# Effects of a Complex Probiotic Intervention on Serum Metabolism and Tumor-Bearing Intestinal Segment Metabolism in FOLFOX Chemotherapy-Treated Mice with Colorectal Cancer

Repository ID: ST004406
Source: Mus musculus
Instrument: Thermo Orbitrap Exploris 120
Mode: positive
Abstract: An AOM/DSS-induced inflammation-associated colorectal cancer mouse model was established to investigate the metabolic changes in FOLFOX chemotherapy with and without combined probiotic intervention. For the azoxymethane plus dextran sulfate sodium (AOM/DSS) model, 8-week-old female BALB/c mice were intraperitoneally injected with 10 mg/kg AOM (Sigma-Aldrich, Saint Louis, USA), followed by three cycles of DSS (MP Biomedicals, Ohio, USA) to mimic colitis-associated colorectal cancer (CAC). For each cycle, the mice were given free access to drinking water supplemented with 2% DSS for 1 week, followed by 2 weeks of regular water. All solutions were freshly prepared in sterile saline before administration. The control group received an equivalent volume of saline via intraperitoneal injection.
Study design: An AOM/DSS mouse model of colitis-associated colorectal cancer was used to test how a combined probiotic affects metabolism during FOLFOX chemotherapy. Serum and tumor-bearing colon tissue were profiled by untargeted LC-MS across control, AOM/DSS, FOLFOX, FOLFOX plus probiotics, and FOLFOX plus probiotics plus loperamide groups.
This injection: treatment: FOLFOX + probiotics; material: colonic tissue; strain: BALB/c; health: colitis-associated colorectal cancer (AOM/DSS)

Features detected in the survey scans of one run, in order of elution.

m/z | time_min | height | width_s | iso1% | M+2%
480.404 | 1.35 | 2.2e6 | 8 | 30 | -
652.337 | 1.35 | 1.2e6 | 5 | 34 | -
530.287 | 1.35 | 1.0e6 | 8 | 26 | -
478.389 | 1.35 | 8.5e5 | 9 | 37 | -
280.126 | 1.35 | 4.5e5 | 10 | - | -
464.373 | 1.35 | 3.8e5 | 9 | 43 | -
170.092 | 1.35 | 3.5e5 | 11 | - | -
388.243 | 1.35 | 3.4e5 | 5 | - | -
674.319 | 1.35 | 2.6e5 | 4 | - | -
476.373 | 1.36 | 2.9e6 | 9 | 31 | -
258.144 | 1.36 | 2.6e6 | 9 | 12 | -
137.053 | 1.36 | 2.2e6 | 6 | - | -
533.325 | 1.36 | 1.8e6 | 4 | 31 | -
352.165 | 1.36 | 5.8e5 | 5 | - | -
516.299 | 1.36 | 3.8e5 | 4 | - | -
554.255 | 1.36 | 3.8e5 | 4 | - | -
538.280 | 1.36 | 3.6e5 | 4 | - | -
561.356 | 1.36 | 3.0e5 | 5 | - | -
480.277 | 1.36 | 3.0e5 | 4 | - | -
223.094 | 1.36 | 2.6e5 | 8 | - | -
772.525 | 1.36 | 2.6e5 | 17 | - | -
169.076 | 1.38 | 3.9e5 | 25 | - | -
848.556 | 1.38 | 3.3e5 | 17 | - | -
409.198 | 1.38 | 2.8e5 | 9 | - | -
472.342 | 1.39 | 1.5e6 | 10 | 35 | -
296.100 | 1.39 | 7.5e5 | 9 | - | -
128.143 | 1.39 | 7.0e5 | 7 | - | -
231.058 | 1.39 | 5.8e5 | 27 | - | -
99.055 | 1.39 | 5.4e5 | 26 | - | -
140.118 | 1.39 | 4.9e5 | 34 | - | -
508.303 | 1.39 | 4.3e5 | 8 | 25 | -
127.123 | 1.39 | 4.0e5 | 22 | - | -
330.111 | 1.39 | 3.6e5 | 4 | - | -
120.055 | 1.39 | 3.0e5 | 20 | - | -
226.082 | 1.40 | 1.5e6 | 6 | 9 | -
440.373 | 1.40 | 1.4e6 | 11 | 33 | -
275.075 | 1.40 | 6.3e5 | 6 | - | -
162.058 | 1.40 | 5.6e5 | 4 | - | -
227.139 | 1.40 | 4.9e5 | 7 | - | -
87.055 | 1.40 | 4.8e5 | 24 | - | -
474.358 | 1.40 | 4.7e5 | 11 | 33 | -
362.121 | 1.40 | 3.3e5 | 6 | - | -
563.265 | 1.40 | 2.7e5 | 9 | 43 | -
291.049 | 1.41 | 1.3e6 | 7 | 14 | -
253.093 | 1.41 | 3.2e5 | 6 | - | -
264.038 | 1.41 | 2.6e5 | 7 | - | -
257.124 | 1.42 | 9.2e5 | 8 | 12 | -
442.389 | 1.42 | 7.5e5 | 13 | 31 | -
749.531 | 1.42 | 4.0e5 | 16 | - | -
428.403 | 1.42 | 3.4e5 | 9 | - | -
833.587 | 1.42 | 3.0e5 | 13 | - | -
752.557 | 1.43 | 3.9e5 | 17 | 53 | -
236.018 | 1.43 | 2.7e5 | 11 | - | -
334.100 | 1.44 | 8.9e5 | 4 | - | -
317.189 | 1.44 | 7.3e5 | 4 | - | -
156.040 | 1.44 | 4.6e5 | 4 | - | -
454.273 | 1.44 | 4.3e5 | 4 | - | -
289.150 | 1.44 | 4.0e5 | 5 | - | -
220.044 | 1.44 | 2.9e5 | 3 | - | -
450.359 | 1.45 | 2.4e6 | 12 | 31 | -
724.527 | 1.45 | 1.1e6 | 17 | - | -
804.551 | 1.45 | 7.9e5 | 14 | 57 | -
369.116 | 1.45 | 7.2e5 | 8 | 15 | -
820.525 | 1.45 | 6.8e5 | 16 | 45 | -
470.326 | 1.45 | 6.1e5 | 12 | 33 | -
353.143 | 1.45 | 5.4e5 | 7 | - | -
331.161 | 1.45 | 5.2e5 | 7 | - | -
96.922 | 1.45 | 3.7e5 | 18 | - | -
244.079 | 1.45 | 3.4e5 | 6 | - | -
438.358 | 1.45 | 3.0e5 | 13 | - | -
112.896 | 1.45 | 2.9e5 | 18 | - | -
365.134 | 1.46 | 3.9e5 | 11 | - | -
361.991 | 1.46 | 3.6e5 | 5 | - | -
222.097 | 1.46 | 2.9e5 | 12 | - | -
108.055 | 1.47 | 2.2e6 | 11 | - | -
780.551 | 1.47 | 1.0e6 | 16 | 58 | -
796.524 | 1.47 | 7.8e5 | 17 | 45 | -
798.539 | 1.47 | 5.5e5 | 17 | - | -
764.522 | 1.47 | 4.1e5 | 17 | - | -
84.286 | 1.47 | 3.6e5 | 24 | - | -
824.556 | 1.47 | 3.5e5 | 14 | 54 | -
766.535 | 1.47 | 2.9e5 | 17 | - | -
792.550 | 1.47 | 2.8e5 | 15 | - | -
303.166 | 1.47 | 2.6e5 | 4 | - | -
432.383 | 1.49 | 4.7e5 | 6 | 40 | -
105.066 | 1.49 | 4.5e5 | 7 | - | -
302.088 | 1.49 | 4.3e5 | 25 | - | -
72.081 | 1.49 | 2.8e5 | 36 | - | -
757.557 | 1.50 | 3.5e5 | 19 | - | -
164.056 | 1.51 | 1.2e6 | 8 | - | -
388.226 | 1.51 | 4.7e5 | 5 | - | -
97.039 | 1.51 | 3.4e5 | 36 | - | -
799.542 | 1.51 | 2.6e5 | 15 | 51 | -
412.341 | 1.52 | 6.2e5 | 13 | 26 | -
446.325 | 1.52 | 6.2e5 | 11 | - | -
426.320 | 1.52 | 2.9e5 | 10 | - | -
414.357 | 1.53 | 3.4e6 | 10 | 28 | 4
133.072 | 1.53 | 2.5e6 | 5 | - | -
271.092 | 1.53 | 2.4e6 | 5 | 12 | -
265.154 | 1.53 | 2.0e6 | 5 | 16 | -
171.028 | 1.53 | 8.2e5 | 5 | - | -
376.189 | 1.53 | 6.4e5 | 5 | - | -
90.066 | 1.53 | 2.8e5 | 5 | - | -
594.375 | 1.53 | 2.7e5 | 13 | - | -
155.054 | 1.54 | 2.0e6 | 5 | - | -
421.247 | 1.54 | 7.8e5 | 6 | - | -
263.142 | 1.55 | 1.6e6 | 7 | 10 | -
201.937 | 1.55 | 4.5e5 | 5 | - | -
185.963 | 1.55 | 4.4e5 | 5 | - | -
143.995 | 1.55 | 4.3e5 | 5 | - | -
196.083 | 1.56 | 5.5e5 | 5 | - | -
122.081 | 1.56 | 4.9e5 | 23 | - | -
123.988 | 1.56 | 4.7e5 | 5 | - | -
374.057 | 1.56 | 4.2e5 | 4 | - | -
216.097 | 1.56 | 3.1e5 | 5 | - | -
113.046 | 1.56 | 2.6e5 | 19 | - | -
108.055 | 1.57 | 2.5e6 | 21 | - | -
807.636 | 1.57 | 9.9e5 | 9 | 42 | -
422.326 | 1.57 | 8.0e5 | 9 | 27 | -
318.181 | 1.57 | 4.9e5 | 5 | - | -
182.048 | 1.58 | 6.4e5 | 5 | - | -
304.074 | 1.58 | 2.6e5 | 9 | - | -
136.062 | 1.60 | 3.0e6 | 17 | - | -
225.090 | 1.60 | 1.7e6 | 5 | - | -
835.664 | 1.60 | 1.1e6 | 9 | 51 | 15
851.638 | 1.60 | 8.2e5 | 9 | 44 | 21
90.410 | 1.60 | 4.1e5 | 9 | - | -
244.190 | 1.60 | 4.0e5 | 5 | - | -
184.003 | 1.60 | 3.8e5 | 26 | - | -
219.076 | 1.60 | 3.6e5 | 8 | - | -
112.058 | 1.60 | 3.2e5 | 36 | - | -
408.213 | 1.60 | 3.2e5 | 5 | - | -
833.650 | 1.61 | 1.6e6 | 9 | 50 | -
312.130 | 1.61 | 1.5e6 | 5 | 13 | -
849.624 | 1.61 | 1.2e6 | 7 | 55 | -
799.668 | 1.61 | 8.8e5 | 8 | 61 | 24
78.175 | 1.61 | 7.7e5 | 3 | - | -
180.088 | 1.61 | 4.3e5 | 5 | - | -
384.310 | 1.61 | 2.8e5 | 9 | - | -
847.608 | 1.61 | 2.6e5 | 5 | - | -
293.059 | 1.62 | 1.6e6 | 14 | 15 | -
227.114 | 1.62 | 1.0e6 | 6 | - | -
90.186 | 1.62 | 8.1e5 | 8 | - | -
303.173 | 1.62 | 6.9e5 | 5 | 24 | -
400.369 | 1.62 | 4.8e5 | 10 | - | -
431.274 | 1.62 | 4.1e5 | 5 | - | -
90.297 | 1.62 | 3.8e5 | 7 | - | -
805.620 | 1.62 | 3.8e5 | 14 | 56 | -
708.596 | 1.62 | 3.2e5 | 11 | - | -
100.039 | 1.62 | 2.9e5 | 29 | - | -
831.634 | 1.62 | 2.8e5 | 8 | 58 | -
386.326 | 1.63 | 1.9e6 | 7 | 26 | -
118.032 | 1.63 | 1.0e6 | 26 | - | -
464.386 | 1.63 | 1.0e6 | 7 | 23 | -
70.029 | 1.63 | 8.3e5 | 25 | - | -
335.127 | 1.63 | 7.2e5 | 5 | - | -
380.185 | 1.63 | 6.1e5 | 5 | - | -
744.550 | 1.63 | 4.6e5 | 15 | 44 | -
244.129 | 1.63 | 3.8e5 | 11 | - | -
275.135 | 1.63 | 3.3e5 | 5 | - | -
771.639 | 1.63 | 3.3e5 | 6 | - | -
326.138 | 1.63 | 3.2e5 | 4 | - | -
168.025 | 1.63 | 2.9e5 | 19 | - | -
394.295 | 1.63 | 2.7e5 | 6 | - | -
83.060 | 1.64 | 2.4e6 | 33 | - | -
396.311 | 1.64 | 7.1e5 | 7 | 20 | -
779.605 | 1.64 | 4.9e5 | 7 | 75 | -
90.055 | 1.64 | 3.9e5 | 37 | - | -
247.074 | 1.64 | 3.6e5 | 5 | - | -
797.654 | 1.64 | 3.1e5 | 7 | 56 | -
281.098 | 1.64 | 3.0e5 | 5 | - | -
821.590 | 1.64 | 2.6e5 | 7 | - | -
126.102 | 1.64 | 2.6e5 | 28 | - | -
81.045 | 1.64 | 2.6e5 | 32 | - | -
358.295 | 1.65 | 1.0e6 | 7 | 20 | -
781.621 | 1.65 | 6.5e5 | 8 | 58 | -
336.070 | 1.65 | 4.9e5 | 5 | - | -
795.575 | 1.65 | 4.2e5 | 7 | 72 | -
320.096 | 1.65 | 2.6e5 | 5 | - | -
370.295 | 1.66 | 1.5e6 | 8 | 27 | -
77.951 | 1.66 | 1.5e6 | 2 | - | -
392.279 | 1.66 | 1.1e6 | 7 | 24 | -
743.605 | 1.66 | 9.7e5 | 5 | 47 | -
259.103 | 1.66 | 6.4e5 | 4 | - | -
745.622 | 1.66 | 6.4e5 | 5 | - | -
755.606 | 1.66 | 5.7e5 | 7 | 55 | -
415.291 | 1.66 | 4.3e5 | 6 | 37 | -
84.181 | 1.66 | 3.8e5 | 5 | - | -
729.073 | 1.66 | 3.8e5 | 5 | - | -
527.379 | 1.66 | 3.6e5 | 5 | - | -
414.321 | 1.66 | 3.3e5 | 7 | - | -
78.398 | 1.67 | 2.6e6 | 4 | - | -
753.589 | 1.67 | 1.5e6 | 8 | 50 | -
751.573 | 1.67 | 1.3e6 | 7 | 46 | -
769.561 | 1.67 | 1.3e6 | 7 | 47 | 16
767.543 | 1.67 | 1.0e6 | 7 | 70 | -
124.024 | 1.67 | 7.5e5 | 32 | - | -
436.355 | 1.67 | 6.1e5 | 6 | 31 | -
1079.857 | 1.67 | 5.1e5 | 5 | 72 | -
388.226 | 1.67 | 3.7e5 | 5 | - | -
916.617 | 1.67 | 3.5e5 | 4 | - | -
826.504 | 1.67 | 3.4e5 | 7 | - | -
810.531 | 1.67 | 2.7e5 | 5 | - | -
81.066 | 1.68 | 1.5e6 | 5 | - | -
81.401 | 1.68 | 7.2e5 | 5 | - | -
379.295 | 1.68 | 6.5e5 | 3 | - | -
726.056 | 1.68 | 5.7e5 | 6 | - | -
716.575 | 1.68 | 4.4e5 | 7 | - | -
739.573 | 1.68 | 3.6e5 | 5 | 61 | -
598.387 | 1.68 | 2.8e5 | 3 | - | -
81.290 | 1.70 | 1.7e6 | 5 | - | -
329.149 | 1.70 | 1.5e6 | 4 | 18 | -
264.107 | 1.70 | 9.4e5 | 14 | - | -
302.214 | 1.70 | 8.4e5 | 5 | - | -
81.177 | 1.70 | 6.6e5 | 5 | - | -
200.996 | 1.70 | 4.9e5 | 23 | - | -
329.315 | 1.70 | 4.1e5 | 4 | - | -
434.339 | 1.70 | 3.2e5 | 6 | - | -
804.515 | 1.70 | 3.0e5 | 5 | - | -
728.070 | 1.70 | 2.8e5 | 4 | - | -
739.513 | 1.71 | 1.8e6 | 7 | 43 | -
199.001 | 1.71 | 1.0e6 | 28 | - | -
761.632 | 1.71 | 6.8e5 | 7 | 44 | -
158.012 | 1.71 | 6.6e5 | 23 | - | -
383.789 | 1.71 | 5.8e5 | 6 | 47 | -
115.086 | 1.71 | 5.7e5 | 10 | - | -
88.076 | 1.71 | 4.1e5 | 32 | - | -
1064.837 | 1.71 | 4.0e5 | 5 | 128 | -
1076.331 | 1.71 | 2.7e5 | 3 | 208 | -
304.150 | 1.71 | 2.7e5 | 7 | - | -
78.398 | 1.72 | 3.1e6 | 6 | - | -
723.542 | 1.72 | 2.8e6 | 7 | 45 | -
714.560 | 1.72 | 2.6e6 | 5 | 77 | -
722.546 | 1.72 | 1.5e6 | 5 | 68 | -
704.512 | 1.72 | 1.5e6 | 7 | - | -
1065.847 | 1.72 | 1.3e6 | 5 | 119 | -
148.042 | 1.72 | 1.2e6 | 7 | - | -
142.035 | 1.72 | 9.9e5 | 24 | - | -
80.618 | 1.72 | 9.0e5 | 6 | - | -
1073.833 | 1.72 | 7.0e5 | 3 | 67 | -
716.060 | 1.72 | 6.7e5 | 5 | - | -
166.051 | 1.72 | 6.5e5 | 19 | - | -
82.393 | 1.72 | 6.3e5 | 7 | - | -
520.376 | 1.72 | 5.4e5 | 6 | - | -
175.895 | 1.72 | 5.4e5 | 6 | - | -
152.056 | 1.72 | 5.4e5 | 5 | - | -
704.064 | 1.72 | 5.2e5 | 5 | 32 | -
78.510 | 1.72 | 4.7e5 | 5 | - | -
1084.822 | 1.72 | 4.6e5 | 5 | 118 | -
410.290 | 1.72 | 4.4e5 | 4 | - | -
721.540 | 1.72 | 4.3e5 | 5 | 52 | -
711.542 | 1.72 | 4.0e5 | 6 | 44 | -
986.729 | 1.72 | 3.7e5 | 3 | 97 | -
80.729 | 1.72 | 3.7e5 | 6 | - | -
703.101 | 1.72 | 3.5e5 | 4 | - | -
801.542 | 1.72 | 3.4e5 | 5 | - | -
356.279 | 1.72 | 3.3e5 | 9 | - | -
176.018 | 1.72 | 3.2e5 | 4 | - | -
206.077 | 1.72 | 3.1e5 | 14 | - | -
182.032 | 1.72 | 2.9e5 | 28 | - | -
788.541 | 1.72 | 2.6e5 | 6 | - | -
570.354 | 1.73 | 3.4e6 | 7 | 34 | -
508.376 | 1.73 | 2.1e6 | 6 | 42 | -
199.999 | 1.73 | 6.4e5 | 20 | - | -
713.553 | 1.73 | 5.8e5 | 5 | 83 | -
391.777 | 1.73 | 5.3e5 | 4 | - | -
371.264 | 1.73 | 4.0e5 | 5 | - | -
98.975 | 1.73 | 2.9e5 | 19 | - | -
687.541 | 1.73 | 2.7e5 | 5 | - | -
526.330 | 1.73 | 2.7e5 | 6 | - | -
590.319 | 1.74 | 8.3e5 | 5 | 32 | -
76.618 | 1.74 | 6.6e5 | 6 | - | -
154.167 | 1.74 | 5.2e5 | 3 | - | -
368.279 | 1.74 | 5.1e5 | 9 | - | -
300.199 | 1.74 | 4.4e5 | 3 | - | -
727.515 | 1.74 | 3.6e5 | 5 | - | -
1004.626 | 1.74 | 3.1e5 | 5 | - | -
76.730 | 1.74 | 2.6e5 | 5 | - | -
181.028 | 1.75 | 3.4e6 | 26 | - | -
582.294 | 1.75 | 3.2e6 | 5 | 35 | 10
112.050 | 1.75 | 2.9e6 | 3 | - | -
201.087 | 1.75 | 2.2e6 | 5 | 12 | -
494.360 | 1.75 | 1.7e6 | 6 | 28 | -
344.279 | 1.75 | 1.4e6 | 5 | 22 | -
183.061 | 1.75 | 1.1e6 | 30 | - | -
87.044 | 1.75 | 8.7e5 | 5 | - | -
606.293 | 1.75 | 7.0e5 | 5 | - | -
1087.669 | 1.75 | 6.7e5 | 5 | 65 | -
103.131 | 1.75 | 5.0e5 | 36 | - | -
602.392 | 1.75 | 4.8e5 | 6 | 51 | -
130.159 | 1.75 | 4.2e5 | 29 | - | -
697.522 | 1.75 | 3.0e5 | 5 | - | -
634.479 | 1.75 | 3.0e5 | 7 | - | -
89.034 | 1.75 | 2.8e5 | 17 | - | -
148.075 | 1.76 | 2.9e6 | 5 | 13 | -
147.091 | 1.76 | 1.3e6 | 4 | - | -
492.345 | 1.76 | 1.1e6 | 6 | 37 | -
924.560 | 1.76 | 5.0e5 | 4 | - | -
1009.656 | 1.76 | 4.2e5 | 3 | - | -
75.061 | 1.76 | 3.9e5 | 6 | - | -
190.032 | 1.76 | 3.6e5 | 3 | - | -
560.311 | 1.77 | 1.3e6 | 5 | - | -
167.048 | 1.77 | 8.3e5 | 26 | - | -
518.300 | 1.77 | 7.0e5 | 5 | - | -
1065.687 | 1.77 | 6.0e5 | 4 | 66 | -
1063.672 | 1.77 | 5.3e5 | 3 | - | -
1007.644 | 1.77 | 5.0e5 | 3 | 56 | -
673.528 | 1.77 | 4.5e5 | 6 | - | -
342.263 | 1.77 | 4.5e5 | 5 | - | -
504.283 | 1.77 | 4.1e5 | 3 | - | -
1024.679 | 1.77 | 2.6e5 | 3 | - | -
220.133 | 1.77 | 2.6e5 | 5 | - | -
140.002 | 1.78 | 2.7e6 | 30 | - | -
504.344 | 1.78 | 2.3e6 | 5 | 36 | -
530.324 | 1.78 | 1.9e6 | 5 | 32 | -
490.329 | 1.78 | 1.5e6 | 5 | 28 | -
528.308 | 1.78 | 1.3e6 | 5 | 28 | -
309.090 | 1.78 | 1.1e6 | 6 | - | -
328.248 | 1.78 | 8.0e5 | 5 | - | -
594.449 | 1.78 | 8.0e5 | 5 | 29 | -
771.430 | 1.78 | 7.0e5 | 3 | - | -
266.053 | 1.78 | 6.2e5 | 5 | - | -
1041.684 | 1.78 | 5.9e5 | 4 | - | -
928.586 | 1.78 | 5.2e5 | 5 | - | -
104.992 | 1.78 | 4.2e5 | 26 | - | -
174.148 | 1.78 | 3.5e5 | 6 | - | -
929.636 | 1.78 | 3.4e5 | 3 | - | -
364.136 | 1.78 | 2.9e5 | 3 | - | -
627.534 | 1.79 | 2.5e6 | 3 | 42 | 15
486.295 | 1.79 | 2.3e6 | 5 | 36 | -
887.562 | 1.79 | 1.7e6 | 4 | 54 | -
604.433 | 1.79 | 1.5e6 | 4 | 33 | -
502.269 | 1.79 | 1.5e6 | 5 | 25 | -
488.311 | 1.79 | 1.5e6 | 5 | 26 | -
909.545 | 1.79 | 1.5e6 | 5 | 55 | 14
339.141 | 1.79 | 1.4e6 | 5 | - | -
925.517 | 1.79 | 1.0e6 | 5 | 57 | -
632.400 | 1.79 | 9.1e5 | 3 | 37 | -
749.443 | 1.79 | 6.5e5 | 4 | - | -
831.692 | 1.79 | 6.4e5 | 5 | 67 | -
250.079 | 1.79 | 6.2e5 | 5 | - | -
625.519 | 1.79 | 6.1e5 | 4 | 38 | -
985.661 | 1.79 | 6.0e5 | 5 | 55 | -
927.621 | 1.79 | 5.4e5 | 3 | - | -
794.372 | 1.79 | 5.1e5 | 5 | - | -
548.276 | 1.79 | 4.9e5 | 4 | - | -
100.511 | 1.79 | 4.6e5 | 5 | - | -
932.620 | 1.79 | 4.5e5 | 3 | - | -
907.529 | 1.79 | 4.1e5 | 5 | - | -
923.502 | 1.79 | 4.1e5 | 4 | - | -
564.248 | 1.79 | 3.9e5 | 4 | - | -
366.263 | 1.79 | 3.9e5 | 6 | - | -
677.460 | 1.79 | 3.8e5 | 3 | - | -
999.676 | 1.79 | 3.2e5 | 3 | - | -
249.126 | 1.81 | 2.3e6 | 5 | 10 | -
516.299 | 1.81 | 2.1e6 | 5 | 29 | -
600.402 | 1.81 | 1.9e6 | 5 | 39 | -
558.295 | 1.81 | 1.9e6 | 5 | 31 | -
478.328 | 1.81 | 1.6e6 | 4 | 28 | -
747.429 | 1.81 | 1.4e6 | 3 | 36 | -
498.289 | 1.81 | 1.2e6 | 5 | - | -
900.556 | 1.81 | 1.1e6 | 4 | 41 | -
1039.670 | 1.81 | 7.8e5 | 3 | 47 | -
979.604 | 1.81 | 7.6e5 | 3 | 57 | -
592.432 | 1.81 | 6.8e5 | 3 | - | -
723.430 | 1.81 | 5.8e5 | 3 | - | -
983.644 | 1.81 | 5.7e5 | 5 | 66 | -
829.678 | 1.81 | 5.5e5 | 7 | 56 | -
981.625 | 1.81 | 4.2e5 | 3 | - | -
602.418 | 1.81 | 4.2e5 | 5 | - | -
890.571 | 1.81 | 4.1e5 | 4 | - | -
184.078 | 1.81 | 3.7e5 | 5 | - | -
301.285 | 1.81 | 3.2e5 | 3 | - | -
376.223 | 1.81 | 3.2e5 | 8 | - | -
118.086 | 1.81 | 2.9e5 | 36 | - | -
100.622 | 1.81 | 2.7e5 | 3 | - | -
362.174 | 1.81 | 2.6e5 | 5 | - | -
886.551 | 1.81 | 2.6e5 | 3 | - | -
452.313 | 1.82 | 2.8e6 | 5 | 27 | -
538.280 | 1.82 | 1.2e6 | 5 | 32 | -
554.253 | 1.82 | 1.1e6 | 5 | 29 | -
901.609 | 1.82 | 7.2e5 | 3 | - | -
957.630 | 1.82 | 7.2e5 | 3 | - | -
566.417 | 1.82 | 6.7e5 | 4 | - | -
1015.670 | 1.82 | 6.1e5 | 3 | - | -
319.161 | 1.82 | 4.9e5 | 4 | - | -
316.041 | 1.82 | 4.1e5 | 7 | - | -
88.050 | 1.82 | 4.0e5 | 24 | - | -
540.247 | 1.82 | 3.8e5 | 5 | - | -
598.386 | 1.82 | 3.6e5 | 5 | - | -
130.086 | 1.82 | 3.1e5 | 4 | - | -
401.275 | 1.82 | 2.9e5 | 3 | - | -
169.060 | 1.82 | 2.8e5 | 36 | - | -
576.402 | 1.83 | 2.9e6 | 5 | 28 | -
953.589 | 1.83 | 1.2e6 | 4 | 54 | -
594.484 | 1.83 | 8.9e5 | 5 | - | -
599.503 | 1.83 | 7.5e5 | 4 | - | -
933.626 | 1.83 | 5.7e5 | 7 | - | -
747.602 | 1.83 | 5.6e5 | 5 | - | -
205.064 | 1.83 | 4.9e5 | 3 | - | -
